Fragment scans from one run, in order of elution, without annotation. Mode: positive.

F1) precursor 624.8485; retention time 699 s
Peak m/z	intensity
540.007	11
558.018	5
622.030	100
623.032	16

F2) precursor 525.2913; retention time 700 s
Peak m/z	intensity
494.373	5
522.259	5
522.597	58
523.271	14
523.603	28
525.288	100

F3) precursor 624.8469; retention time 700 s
Peak m/z	intensity
477.991	5
540.007	8
558.019	4
622.029	100
623.033	19

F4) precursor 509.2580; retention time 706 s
Peak m/z	intensity
506.275	5
507.204	4
507.247	8
509.255	100

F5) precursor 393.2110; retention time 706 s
Peak m/z	intensity
90.975	4
158.968	4
391.208	25
393.212	100

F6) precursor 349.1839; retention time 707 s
Peak m/z	intensity
347.168	20
349.184	100

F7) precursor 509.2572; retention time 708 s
Peak m/z	intensity
507.245	7
507.333	5
509.257	100

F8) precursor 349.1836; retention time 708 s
Peak m/z	intensity
80.948	4
347.169	10
349.184	100

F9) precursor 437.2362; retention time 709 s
Peak m/z	intensity
90.976	5
435.221	21
437.237	100

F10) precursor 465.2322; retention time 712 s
Peak m/z	intensity
462.230	9
463.223	6
465.231	100

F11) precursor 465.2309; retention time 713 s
Peak m/z	intensity
132.987	5
158.966	4
462.231	8
463.221	9
463.294	4
465.233	100

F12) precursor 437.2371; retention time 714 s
Peak m/z	intensity
435.213	10
437.236	100

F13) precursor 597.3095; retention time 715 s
Peak m/z	intensity
90.977	7
158.966	12
226.953	5
530.281	5
537.251	5
594.315	5
595.288	10
595.391	4
597.310	100

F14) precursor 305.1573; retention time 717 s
Peak m/z	intensity
91.054	10
103.039	6
303.140	20
305.158	100

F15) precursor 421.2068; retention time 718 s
Peak m/z	intensity
80.949	6
82.946	5
90.977	5
158.965	13
216.917	6
226.951	5
321.149	4
419.198	6
419.278	4
421.206	100

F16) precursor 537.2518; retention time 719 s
Peak m/z	intensity
158.966	5
282.279	13
472.256	7
479.256	5
534.252	6
537.253	100

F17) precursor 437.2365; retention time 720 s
Peak m/z	intensity
435.222	10
437.237	100

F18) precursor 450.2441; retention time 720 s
Peak m/z	intensity
393.218	7
447.303	8
450.243	100

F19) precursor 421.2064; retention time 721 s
Peak m/z	intensity
90.979	10
158.964	12
216.924	6
226.953	8
321.137	4
419.184	11
421.205	100

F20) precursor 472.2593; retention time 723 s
Peak m/z	intensity
80.948	5
406.717	4
472.256	100

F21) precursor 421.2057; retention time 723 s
Peak m/z	intensity
158.963	9
216.922	4
418.216	6
419.208	8
421.206	100

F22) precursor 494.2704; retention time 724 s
Peak m/z	intensity
491.299	4
494.270	100

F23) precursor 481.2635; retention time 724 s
Peak m/z	intensity
80.951	3
158.965	6
461.429	7
462.432	7
478.256	5
478.737	5
479.242	12
479.432	3
481.263	100

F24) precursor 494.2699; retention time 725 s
Peak m/z	intensity
133.088	4
144.070	3
158.963	5
494.271	100

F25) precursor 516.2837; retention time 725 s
Peak m/z	intensity
80.949	5
107.966	3
144.078	3
177.111	3
450.241	5
513.615	3
516.284	100

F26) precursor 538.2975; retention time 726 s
Peak m/z	intensity
90.977	2
140.905	2
177.117	2
196.865	2
206.897	2
216.925	2
282.279	6
283.279	3
472.261	4
536.285	3
536.622	6
538.298	100

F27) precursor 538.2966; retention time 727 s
Peak m/z	intensity
80.949	2
133.085	4
144.074	2
158.967	1
177.112	2
206.895	1
216.922	2
282.277	4
299.307	2
472.256	5
472.754	2
508.261	1
536.282	4
536.617	4
538.297	100

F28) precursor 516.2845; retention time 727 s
Peak m/z	intensity
133.087	3
144.078	3
177.112	3
450.242	2
450.751	2
486.258	3
513.282	3
513.620	2
516.284	100

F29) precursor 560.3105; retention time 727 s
Peak m/z	intensity
80.948	1
89.060	2
133.088	1
144.079	1
158.964	1
177.110	2
494.268	3
494.778	1
537.288	3
537.621	4
537.959	2
556.972	1
557.305	2
557.647	1
560.310	100

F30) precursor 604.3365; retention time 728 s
Peak m/z	intensity
89.062	1
90.977	1
133.085	2
144.077	1
166.090	1
177.113	1
216.922	1
538.302	5
538.797	2
581.319	5
581.647	6
581.990	4
582.312	1
600.988	4
601.329	3
601.658	1
601.996	1
604.337	100

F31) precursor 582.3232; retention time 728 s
Peak m/z	intensity
89.059	2
133.087	3
144.075	3
166.090	3
177.112	3
221.137	2
513.282	2
516.278	2
516.789	2
537.290	5
537.629	3
537.957	2
561.977	2
562.310	2
580.316	7
580.654	6
580.818	3
582.323	100

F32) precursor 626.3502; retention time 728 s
Peak m/z	intensity
133.086	3
144.077	4
166.091	2
177.110	2
541.012	2
557.311	2
560.312	4
560.819	2
581.317	7
581.653	9
581.984	3
582.316	4
623.032	21
624.035	7
624.340	5
624.678	5
624.837	2
626.350	100

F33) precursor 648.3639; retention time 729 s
Peak m/z	intensity
133.085	4
144.078	4
557.309	3
581.318	4
581.652	4
582.323	4
601.331	5
601.673	5
602.006	3
625.341	11
625.675	10
626.009	6
645.013	5
645.356	8
645.693	5
646.028	4
646.857	5
648.362	100

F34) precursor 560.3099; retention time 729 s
Peak m/z	intensity
133.086	6
513.283	27
513.617	15
513.954	8
542.634	10
542.967	7
557.309	100
557.644	95
557.978	52
558.310	21
558.644	5
560.311	34

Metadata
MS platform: impact
Material: standard mix
Run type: standard
